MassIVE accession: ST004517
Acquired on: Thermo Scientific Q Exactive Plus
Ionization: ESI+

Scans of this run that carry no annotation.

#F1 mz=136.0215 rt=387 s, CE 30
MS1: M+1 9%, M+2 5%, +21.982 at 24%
61.925	16
68.693	40
68.697	31
78.745	15
79.579	15
97.425	49
125.632	16
136.022	100

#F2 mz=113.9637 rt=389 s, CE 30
54.973	84
71.041	90
75.938	100
90.036	95
97.047	91

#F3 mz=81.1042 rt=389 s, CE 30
53.039	8
56.965	5
65.994	3
79.055	19
81.104	100

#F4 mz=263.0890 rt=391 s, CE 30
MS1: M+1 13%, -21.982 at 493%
70.065	5
120.081	6
159.957	3
263.089	100

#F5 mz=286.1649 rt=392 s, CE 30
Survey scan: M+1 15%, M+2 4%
66.999	92
70.065	82
77.958	86
86.097	100
171.031	87
179.971	81

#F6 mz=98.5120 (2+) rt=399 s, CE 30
53.039	7
55.055	19
57.034	9
57.935	13
68.063	21
68.067	23
70.065	9
70.091	5
79.054	23
81.070	100
84.915	7
87.004	15
89.915	6
90.947	6
97.010	7
113.964	14
116.995	9
117.075	6
124.180	6
125.002	6
131.974	10
139.330	7

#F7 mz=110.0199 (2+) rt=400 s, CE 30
58.569	68
69.019	74
70.852	100
75.246	80
78.840	81
92.898	74
100.479	79
142.395	77
159.026	87
171.616	77

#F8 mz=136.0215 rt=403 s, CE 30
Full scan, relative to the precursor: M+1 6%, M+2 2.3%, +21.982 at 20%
53.075	17
54.949	16
68.305	100
97.424	53
136.021	90

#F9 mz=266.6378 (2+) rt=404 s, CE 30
57.034	64
59.050	5
68.029	24
68.033	11
73.029	7
74.006	5
75.044	14
84.081	13
89.060	9
95.085	5
97.427	16
120.011	10
120.081	10
139.090	46
144.082	7
153.087	14
153.589	5
162.093	17
166.096	4
176.091	19
181.592	7
207.113	6
211.144	5
213.109	100
213.610	17
259.867	5
281.131	16
306.152	5
308.169	7
323.177	6
336.205	7
351.173	5
369.183	48
370.188	11
455.032	5
475.013	5

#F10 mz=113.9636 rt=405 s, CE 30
68.048	100
81.507	12
95.906	12
97.426	60

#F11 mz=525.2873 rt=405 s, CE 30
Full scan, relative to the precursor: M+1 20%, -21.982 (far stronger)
58.362	2
58.366	5
68.572	1
70.066	1
86.097	1
525.287	100

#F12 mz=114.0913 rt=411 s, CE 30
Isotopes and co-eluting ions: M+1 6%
70.541	100

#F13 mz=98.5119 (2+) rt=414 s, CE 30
50.669	6
53.039	7
53.850	7
55.055	24
57.935	11
68.089	45
70.066	17
71.050	17
71.086	7
72.937	14
74.263	6
79.054	36
81.070	100
87.004	22
94.968	6
96.009	7
97.010	8
111.523	6
113.964	22
131.974	15
142.967	8
166.656	7
179.129	7

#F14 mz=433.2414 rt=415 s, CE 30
121.028	4
217.049	2
261.039	2
267.065	2
271.060	5
281.081	3
283.060	90
284.065	16
295.060	10
297.075	7
309.075	13
311.055	3
313.070	100
314.074	10
323.091	21
324.094	2
325.070	3
333.075	3
337.070	39
338.073	4
343.081	4
349.070	10
351.086	7
361.070	8
367.081	24
368.084	3
379.081	19
380.084	2
397.091	30
398.095	3
415.102	33
416.105	4

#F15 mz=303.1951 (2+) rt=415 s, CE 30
68.693	12
81.070	10
86.096	6
87.044	13
89.060	7
91.054	6
93.070	5
95.085	7
97.424	7
105.070	10
107.085	16
109.101	10
119.086	17
121.101	5
131.085	30
143.085	5
145.101	7
155.085	6
157.101	5
159.116	7
177.091	6
180.102	16
183.116	6
189.091	8
197.132	10
211.148	59
212.152	6
229.122	11
239.143	13
239.179	27
257.153	26
257.189	11
267.173	7
285.185	100
286.187	6
303.194	61

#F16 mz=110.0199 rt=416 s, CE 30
67.998	100
69.114	12
78.235	11
97.423	41

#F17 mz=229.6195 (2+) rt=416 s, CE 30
70.066	8
70.577	6
71.049	5
79.054	5
81.070	5
84.081	9
86.097	6
98.051	27
110.051	20
111.059	20
115.088	6
116.071	5
118.067	7
120.011	6
121.054	6
131.075	39
131.576	11
132.082	8
133.101	11
139.090	95
139.592	18
144.082	71
144.584	11
153.088	100
153.589	17
154.077	13
162.093	34
162.595	11
166.068	5
167.085	4
176.091	10
183.116	19
193.121	5
276.194	5
288.140	5
369.186	5

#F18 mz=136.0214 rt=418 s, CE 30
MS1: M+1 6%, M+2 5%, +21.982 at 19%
56.645	10
59.305	10
67.985	100
82.319	10
92.165	13
97.425	56
99.551	11
136.022	50

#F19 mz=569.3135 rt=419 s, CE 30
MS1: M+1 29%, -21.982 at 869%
63.254	2
63.257	5
70.066	1
569.314	100

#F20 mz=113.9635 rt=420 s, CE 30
66.686	16
68.052	100
68.522	14
88.275	14
97.426	52

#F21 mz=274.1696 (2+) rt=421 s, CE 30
58.042	8
61.419	6
61.591	6
68.057	49
73.029	22
80.055	14
86.045	7
87.044	6
89.060	100
89.808	7
97.424	30
124.081	7
133.086	33
136.972	7
137.854	7
140.298	6
152.779	7
166.209	6
264.883	8

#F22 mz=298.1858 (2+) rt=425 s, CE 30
50.412	11
51.807	11
55.306	12
56.111	15
59.050	21
69.310	15
70.066	15
70.818	14
78.420	14
86.096	15
87.044	61
89.060	100
103.039	39
115.541	15
116.070	28
133.086	56
140.093	13
160.525	13
175.880	13
177.111	19
235.395	12
275.353	14
281.159	16
290.755	15

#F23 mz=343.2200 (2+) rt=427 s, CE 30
51.519	4
59.050	5
68.337	4
68.843	12
70.066	10
72.081	9
73.029	9
73.065	4
80.055	7
86.097	29
87.044	100
88.047	5
89.060	56
97.425	9
113.060	4
116.071	4
127.171	4
130.063	3
131.070	8
133.086	26
146.402	4
148.291	4
167.070	5
177.112	15
185.165	7
206.270	5
209.080	4
213.160	9
221.140	5
325.701	9
458.374	4
483.465	4
559.413	5

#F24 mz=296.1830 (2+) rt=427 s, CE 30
51.783	3
58.042	9
58.513	3
59.050	4
71.086	3
73.029	24
80.051	3
80.055	19
87.044	10
89.060	100
94.556	3
102.068	11
103.039	4
104.909	3
120.044	10
124.081	8
130.086	4
133.086	48
147.066	4
149.006	4
155.099	4
176.912	3
177.112	19
193.367	3
203.128	3
221.137	4
236.930	3
268.854	4
299.063	5
501.803	4

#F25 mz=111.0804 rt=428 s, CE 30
52.284	88
52.662	84
59.502	98
63.148	95
70.797	100
74.953	83

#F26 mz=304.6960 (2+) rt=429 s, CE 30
51.583	3
54.834	2
58.042	3
68.170	12
68.174	5
71.859	3
72.800	3
73.029	16
80.055	11
82.587	2
87.044	8
89.060	100
97.424	10
102.067	11
107.070	5
111.072	2
111.116	7
124.081	10
124.325	3
133.086	60
137.059	5
139.039	5
146.093	3
153.017	3
155.099	9
164.104	4
177.112	25
199.125	6
199.168	3
218.013	3
221.139	6
415.251	6

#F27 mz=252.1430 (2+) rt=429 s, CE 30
55.055	14
59.050	20
60.081	32
81.070	43
85.028	99
86.990	12
91.795	10
93.070	28
98.984	100
101.060	16
107.085	11
115.595	10
120.044	13
144.102	11
148.597	26
161.604	45
162.113	26
182.628	58
183.128	13
193.086	14
205.902	10
217.105	10
221.156	12
284.186	10
310.204	10
338.233	25
382.255	10
495.156	9

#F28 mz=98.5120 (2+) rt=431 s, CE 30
53.039	8
55.055	10
56.943	5
57.935	13
59.406	6
69.333	5
70.066	14
71.127	6
71.999	5
72.938	16
79.054	29
81.070	100
87.004	8
88.004	5
113.964	20
131.974	11
166.730	6
177.164	5
178.316	5
178.922	6

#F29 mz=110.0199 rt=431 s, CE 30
52.637	26
68.720	100
74.221	27
90.223	25
97.425	62
98.181	28

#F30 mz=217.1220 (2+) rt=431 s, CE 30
55.055	8
57.070	8
58.996	55
59.050	6
60.081	19
69.070	11
70.664	3
76.022	5
79.055	5
81.070	25
85.028	100
86.990	54
87.044	13
97.424	3
105.000	34
109.064	14
109.101	13
119.492	3
123.117	4
129.070	6
135.589	5
144.101	8
155.069	3
162.112	45
165.704	3
166.987	7
173.081	4
195.837	3
233.668	4
244.154	6
256.155	7
258.170	9
270.169	11
312.217	56
313.220	12
319.868	3

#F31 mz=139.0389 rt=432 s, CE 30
54.254	19
68.262	57
68.266	52
69.034	20
88.418	20
97.426	79
136.107	18
139.039	100

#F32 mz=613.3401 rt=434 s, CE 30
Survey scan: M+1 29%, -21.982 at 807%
67.984	3
70.066	1
86.096	1
613.340	100

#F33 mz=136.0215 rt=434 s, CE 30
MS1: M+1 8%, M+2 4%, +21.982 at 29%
57.432	19
91.061	17
117.026	21
125.236	19
136.022	100

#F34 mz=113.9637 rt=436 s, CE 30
68.001	100
68.005	88
69.894	20
72.002	22
76.892	20
96.936	23
99.006	26

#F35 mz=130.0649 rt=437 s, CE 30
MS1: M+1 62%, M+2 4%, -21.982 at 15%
60.868	83
72.388	91
92.920	87
110.253	100

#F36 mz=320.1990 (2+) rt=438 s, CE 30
59.050	10
68.562	14
73.029	11
80.055	8
87.044	41
89.060	100
90.063	5
97.426	8
102.068	7
103.039	45
103.075	11
109.057	10
124.081	4
129.054	5
131.070	11
133.086	69
147.065	8
155.099	4
162.088	7
163.096	4
177.112	24
184.102	7
186.117	4
191.090	6
199.125	5
206.115	10
221.138	4
228.128	10
235.117	7
246.987	4
250.141	5
303.173	27
303.674	9
415.254	4
473.260	4
599.665	3

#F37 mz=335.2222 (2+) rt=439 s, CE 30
58.042	3
68.471	5
73.029	17
80.055	13
87.044	9
89.060	100
90.063	4
97.426	4
102.067	12
107.070	3
111.073	3
120.081	12
124.081	7
130.086	4
133.086	55
146.094	2
155.099	7
177.113	21
199.126	8
205.099	7
221.138	10
243.152	5
245.092	2
249.061	5
265.165	2
291.099	3
318.196	24
318.698	7
459.278	4
503.307	3

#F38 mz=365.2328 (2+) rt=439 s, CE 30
59.050	3
60.805	2
63.531	2
68.842	2
69.034	3
70.066	3
73.029	11
73.065	3
75.814	3
80.055	6
85.820	3
86.097	3
87.044	100
88.047	3
89.060	64
90.063	4
102.068	6
103.039	4
124.081	3
131.070	6
133.086	36
173.128	4
175.097	5
177.112	13
177.612	3
199.124	5
221.138	7
230.639	2
243.151	4
243.650	3
296.183	4
339.202	3
347.715	16
348.216	5
459.280	3
503.307	3

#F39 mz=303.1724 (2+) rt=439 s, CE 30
59.050	14
69.077	10
73.029	18
76.375	3
80.055	6
87.044	39
89.060	100
95.581	3
95.687	3
97.426	4
100.568	4
102.068	4
103.039	41
103.075	6
107.070	7
109.057	8
118.062	4
129.054	6
130.086	4
131.036	4
131.070	16
132.268	4
133.086	50
147.065	4
155.099	7
175.096	4
177.113	21
180.102	7
221.137	3
235.117	6
236.408	3
250.460	3
283.178	5
285.039	9
312.312	4
391.692	4

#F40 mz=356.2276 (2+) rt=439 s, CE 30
59.050	6
70.066	2
73.029	46
87.044	100
89.060	38
101.060	16
103.039	5
103.075	2
131.070	4
133.086	24
177.112	7
205.107	4
283.175	18
311.170	12
339.201	17
356.227	2
